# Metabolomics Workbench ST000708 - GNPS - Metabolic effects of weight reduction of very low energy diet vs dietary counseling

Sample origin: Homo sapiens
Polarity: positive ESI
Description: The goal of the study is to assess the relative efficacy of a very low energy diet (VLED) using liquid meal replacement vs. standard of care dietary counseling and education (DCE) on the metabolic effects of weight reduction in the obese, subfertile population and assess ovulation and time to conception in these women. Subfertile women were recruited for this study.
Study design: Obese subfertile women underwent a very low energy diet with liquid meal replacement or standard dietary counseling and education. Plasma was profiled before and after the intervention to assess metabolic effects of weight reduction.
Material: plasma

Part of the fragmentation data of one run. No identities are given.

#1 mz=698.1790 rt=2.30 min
521.1366	12
594.1609	15
638.1575	100
656.1688	8
698.1741	48

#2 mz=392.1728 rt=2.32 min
71.0883	7
98.9728	8
149.0221	73
149.0446	9
150.0255	40
167.0390	5
168.0356	5
262.1512	5
271.9408	100
308.1598	12
309.1653	10
310.1675	45
331.9478	8
331.9970	8
332.0070	8
350.2123	5
351.1969	9
357.2041	5

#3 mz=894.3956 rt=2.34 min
521.1578	4
594.1364	6
594.1760	8
616.1657	26
638.1558	83
638.1849	14
894.3964	100

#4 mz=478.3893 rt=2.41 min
88.1133	100
337.2778	9
478.3833	69

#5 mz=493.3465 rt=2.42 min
89.0612	10
141.1612	4
169.0260	8
185.1905	9
195.0447	5
222.9665	4
307.1100	10
308.1128	13
336.1680	7
363.1748	18
364.1709	16
389.1818	7
406.2431	14
406.2616	6
415.2392	8
420.2500	10
433.1508	23
476.2879	33
476.3170	77
484.8343	100
484.8761	13
493.3410	82

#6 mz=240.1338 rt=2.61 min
85.0404	25
85.0479	7
114.0026	5
127.0486	10
127.0874	58
139.0906	4
149.0186	5
149.0298	4
180.9765	11
198.0813	8
198.0948	13
240.1366	100

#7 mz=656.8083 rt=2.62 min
525.1756	8
527.1796	7
581.2401	30
582.2418	7
583.2486	22
584.2523	10
637.3019	100
638.3065	9
639.3096	57
640.3145	33
654.3328	9
656.8053	26

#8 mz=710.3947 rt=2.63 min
74.0981	8
581.2386	4
581.2515	2
614.1686	1
637.3024	14
637.3277	4
650.1379	19
650.1747	2
684.3824	1
710.3904	100

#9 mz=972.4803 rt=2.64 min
581.2419	18
637.3046	100
638.3059	12
654.3296	27
972.4773	16

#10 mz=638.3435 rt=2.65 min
337.0239	8
338.0263	4
393.0847	7
394.0890	5
470.1222	5
525.1781	10
526.1823	28
581.2425	16
582.2454	100

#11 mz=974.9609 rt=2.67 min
581.2426	18
637.3027	100
638.3057	16
639.3052	5
654.3301	19
655.3350	4
659.2845	86
660.2882	9
974.9547	54

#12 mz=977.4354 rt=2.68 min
659.2852	100
660.2911	7
977.4351	66

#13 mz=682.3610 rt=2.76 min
393.0768	1
469.1119	1
525.1839	1
581.2440	12
622.1551	1
622.1910	3
637.3054	19
682.3619	100

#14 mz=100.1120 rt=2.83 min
53.0420	5
55.0569	100
58.0675	4
83.0870	83
100.1137	88

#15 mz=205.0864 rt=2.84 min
118.9437	13
127.9523	27
145.0462	100
145.0677	57
149.0273	43

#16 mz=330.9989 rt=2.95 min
80.9732	6
91.0552	22
92.0595	15
98.9840	100
149.0232	25
150.0265	21
150.0405	6
174.9933	25
176.9860	50
204.9977	11
210.9917	5
229.9230	4
234.8993	4
240.0771	5
252.9966	35
254.9900	27
271.0067	12
271.2862	7
271.9457	9
313.1585	5
314.1472	45
331.0024	79

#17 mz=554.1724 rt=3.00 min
207.0312	12
223.0620	23
266.9978	21
281.0493	25
297.0813	5
355.0675	81
371.0992	100
429.0865	4
519.1328	6
537.1519	8
537.4407	5
554.1706	16

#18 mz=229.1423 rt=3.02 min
54.9397	19
55.0558	38
95.9656	38
102.1116	32
109.1029	27
111.0434	61
113.0251	16
127.0884	29
127.9527	100
129.0570	17
129.0664	22
130.0683	23
143.0788	31
144.0554	18
168.9813	63
168.9965	33
169.0635	40
169.1029	27
170.0872	20
187.1065	70
187.1470	63
211.1102	37

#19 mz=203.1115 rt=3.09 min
60.0501	5
82.9987	100
101.0088	57
101.0220	9
101.9511	22
102.0905	19
143.0173	13
143.0541	66
161.0926	5
203.1140	28

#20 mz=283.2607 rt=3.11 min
88.1165	4
96.9501	14
102.9666	43
114.9606	100
162.9890	18
163.0266	23
171.0212	16
196.1417	6
198.1560	4
222.9868	8
223.0436	12
223.0835	10
223.1034	7
227.0890	26
241.1235	7
241.1593	6
247.2382	7
265.2544	7
266.1418	10

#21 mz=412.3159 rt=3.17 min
100.1130	12
275.2555	13
330.2403	8
351.3038	10
351.3221	4
352.3120	100
377.3364	5
395.2853	10

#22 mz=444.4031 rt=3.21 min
100.1127	8
309.2108	8
310.2136	28
323.2253	28
324.2301	100
384.2476	20
427.3044	6
444.4065	4

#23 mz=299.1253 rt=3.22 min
96.9489	8
130.9393	86
187.0004	100
243.0636	17
243.0884	5
299.1293	32

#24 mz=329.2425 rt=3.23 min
80.9748	2
98.9843	29
139.0123	2
174.9907	12
176.9870	10
250.9979	9
252.9983	13
270.1487	2
273.2650	1
329.2422	100

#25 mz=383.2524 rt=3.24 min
323.2244	100
383.2531	29

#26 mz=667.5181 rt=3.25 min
309.2094	23
309.2407	1
323.2249	23
365.2239	1
383.2395	3
383.2570	2
607.4944	24
667.5132	100

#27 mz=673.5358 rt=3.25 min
329.2426	100
367.2774	21
389.2597	11
613.5038	34
673.5313	78

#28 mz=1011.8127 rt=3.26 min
309.2102	6
667.5108	100
727.5286	15
951.7596	7
951.7915	5
1011.8068	92

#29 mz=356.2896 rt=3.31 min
84.0823	1
88.1111	1
97.0673	3
100.1125	5
147.0851	3
166.1338	4
182.0903	4
193.1474	2
227.1442	3
231.1288	1
241.2055	1
253.1414	14
338.3455	3
339.3293	15
356.2871	100

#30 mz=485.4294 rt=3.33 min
100.1118	61
216.9674	2
307.2524	6
323.2178	9
324.2252	50
324.2603	6
384.2408	29
397.1980	20
425.2168	10
485.4236	100

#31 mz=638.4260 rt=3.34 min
59.0638	17
165.0305	3
165.0549	1
354.1926	5
526.2172	8
578.1777	6
581.2601	9
582.2479	1
582.2667	3
582.2944	16
636.4005	8
638.4302	100

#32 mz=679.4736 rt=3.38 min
100.1135	20
118.1239	2
165.0918	2
184.0733	11
185.0766	6
529.9253	3
555.6943	3
559.1566	3
599.8080	4
618.1680	2
618.1862	9
619.1725	37
619.1980	23
619.2299	5
619.7292	2
677.2975	9
679.4761	100

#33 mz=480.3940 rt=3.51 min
88.1126	100
89.1168	42
223.0705	7
372.9597	5
420.2119	9
420.2525	5
445.3793	7
451.3036	4
462.4520	7
463.3883	12
480.3945	91

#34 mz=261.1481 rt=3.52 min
54.9881	11
82.9971	7
98.9770	100
99.9790	39
140.0022	29
140.9619	6
141.0065	29
141.0400	22
158.9970	29
159.0154	6
159.0284	20
159.9945	7
160.0057	13
160.0350	35
177.0899	6
201.0223	22
201.0548	12
201.0716	8
201.0904	7
201.1159	7
220.0621	21
243.1544	5

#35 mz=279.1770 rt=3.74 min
98.9758	100
149.0232	50
158.9961	45
159.0320	64
201.0454	28
219.0531	19
219.0892	15

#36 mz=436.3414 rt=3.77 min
113.1323	5
149.0220	61
167.0327	10
213.9369	3
261.1486	5
271.9766	5
279.1591	11
391.2820	60
419.3170	4
419.3430	3
436.3395	100

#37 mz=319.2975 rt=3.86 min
67.0623	14
81.0664	2
123.1202	7
149.1322	4
198.9474	6
199.0221	3
203.1018	6
214.9545	13
236.1338	3
256.2220	10
319.2963	100

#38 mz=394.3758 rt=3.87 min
57.0723	6
59.0619	81
84.0831	6
127.0871	13
149.0212	56
150.0272	79
150.0436	17
151.0276	100
152.0301	46
168.0391	9
169.0420	10
170.0404	11
195.1206	16
273.2750	10
280.1700	10
281.1638	25
282.1703	25
311.1840	11
334.0033	12
352.1819	12
359.1624	9
394.3803	85

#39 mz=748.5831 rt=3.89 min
184.0675	4
184.0809	6
358.3116	19
413.2679	100
542.3403	5
748.5831	16

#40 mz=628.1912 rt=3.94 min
207.0303	9
223.0620	21
266.9986	21
281.0489	19
297.0839	7
341.0150	18
355.0683	91
371.1004	100
429.0862	18
445.1198	25
593.1534	9
628.1931	62

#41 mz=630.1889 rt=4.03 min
223.0612	15
224.0632	7
225.0631	9
266.9974	11
268.9943	10
281.0515	7
283.0522	12
299.0822	5
341.0199	8
343.0126	13
355.0685	39
356.0693	24
357.0677	67
371.1012	37
372.1013	23
373.0994	68
431.0884	13
445.1179	6
446.1196	6
447.1164	29
595.1523	5
630.1913	100

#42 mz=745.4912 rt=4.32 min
219.1723	93
728.4605	14
745.4833	100

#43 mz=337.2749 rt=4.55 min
98.9754	12
109.0998	4
127.0866	9
181.1236	21
201.0448	11
212.1006	6
216.9415	17
216.9544	100
250.1689	6
254.1449	6
295.1809	13
295.2003	13

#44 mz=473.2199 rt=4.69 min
147.0189	14
165.0297	5
229.0010	4
305.0324	5
361.0948	11
417.1582	100
473.2206	46

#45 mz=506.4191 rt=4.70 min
88.1135	100
116.1039	4
321.0241	16
360.3095	10
377.0860	33
377.1070	7
433.1705	42
489.2056	21
489.2277	12

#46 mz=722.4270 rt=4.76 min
102.1285	23
509.1843	4
565.2464	3
621.3093	51
722.4258	100

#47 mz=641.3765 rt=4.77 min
511.1888	10
512.1938	15
567.2512	5
568.2551	14
624.3176	100

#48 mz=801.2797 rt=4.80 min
642.5294	4
643.2945	74
681.2469	4
801.2781	100

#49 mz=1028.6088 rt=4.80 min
509.1879	4
565.2451	7
621.3061	100
638.3336	43
1028.6083	17

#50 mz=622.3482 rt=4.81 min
215.1425	4
223.0509	20
224.0531	11
271.2050	7
272.2076	12
279.1139	14
280.1167	12
335.1740	13
336.1788	15
397.0587	4
398.0612	5
433.1519	5
434.1560	7
453.1201	16
454.1245	28
509.1830	35
510.1869	100
565.2462	11
566.2486	74

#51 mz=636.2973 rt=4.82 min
321.1570	6
322.1911	5
337.1573	20
510.1859	8
574.8440	19
619.2977	100
621.3177	11

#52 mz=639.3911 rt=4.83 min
454.1253	5
509.1846	8
510.1873	23
566.2498	19
622.3118	100

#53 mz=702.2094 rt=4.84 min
184.0724	7
207.0323	5
223.0616	12
266.9984	12
281.0503	19
297.0816	9
341.0179	28
355.0691	55
371.1001	50
429.0873	39
445.1180	39
519.1371	4
643.2898	2
644.2914	9
651.1553	3
667.1718	13
685.1973	3
702.2108	100

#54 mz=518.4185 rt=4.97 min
88.1135	11
100.1131	100
280.1772	12
458.2963	11

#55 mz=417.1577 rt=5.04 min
57.0728	2
147.1153	5
147.1336	3
148.9014	2
215.1456	6
223.0442	5
223.0533	1
223.1404	3
229.0002	7
256.9690	2
279.1165	13
294.9849	2
298.9092	3
305.0311	9
335.1403	3
335.1714	10
335.1984	2
356.9616	12
357.0054	8
357.2542	2
361.0951	7
417.1575	100

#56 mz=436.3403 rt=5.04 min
149.0233	82
167.0367	7
169.9089	5
271.9616	8
271.9835	7
279.1575	13
315.9724	4
332.0384	8
376.0212	9
391.2847	70
419.2267	4
419.3185	18
436.3444	100

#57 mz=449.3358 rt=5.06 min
59.0629	59
350.3446	9
449.3380	100

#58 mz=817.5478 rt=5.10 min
163.1111	6
179.1068	7
219.1748	23
308.1156	1
364.1911	4
470.2282	8
526.2752	3
526.2949	7
559.5211	1
576.2696	6
582.3463	3
632.3329	11
632.3607	2
645.5060	1
688.3914	31
713.4762	1
744.4609	14
800.5165	9
800.5590	1
817.5427	100

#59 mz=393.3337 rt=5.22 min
71.0867	5
149.0223	100
150.0256	87
151.0272	61
167.0313	8
168.0363	11
169.0367	8
280.1601	8
281.1571	5
281.1712	4
393.3301	45

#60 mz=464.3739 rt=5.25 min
74.0982	64
88.1131	6
149.0231	8
165.0419	5
223.0702	7
253.1414	6
341.0225	7
341.0453	6
342.0130	7
343.0183	24
343.0392	4
363.1866	8
381.1822	6
429.0830	6
429.2197	9
429.3842	4
431.0691	5
431.0945	27
435.3226	3
447.1143	48
447.3484	7
464.3726	100

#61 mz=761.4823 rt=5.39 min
219.1723	58
575.2697	6
576.5074	100
614.1711	8
632.3207	19
632.4084	5
688.3862	30
744.4595	20
744.4953	8

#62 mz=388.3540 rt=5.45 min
71.0871	1
83.0509	2
101.0527	1
101.0589	4
101.0685	2
111.0477	9
129.0536	22
147.0623	6
147.0716	3
241.1679	1
241.1810	7
259.1812	3
259.1920	4
307.3238	3
328.0477	5
371.3072	13
371.3218	22
388.3557	100

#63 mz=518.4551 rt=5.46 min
88.1125	32
167.0611	2
431.3482	14
431.3795	3
518.4537	100
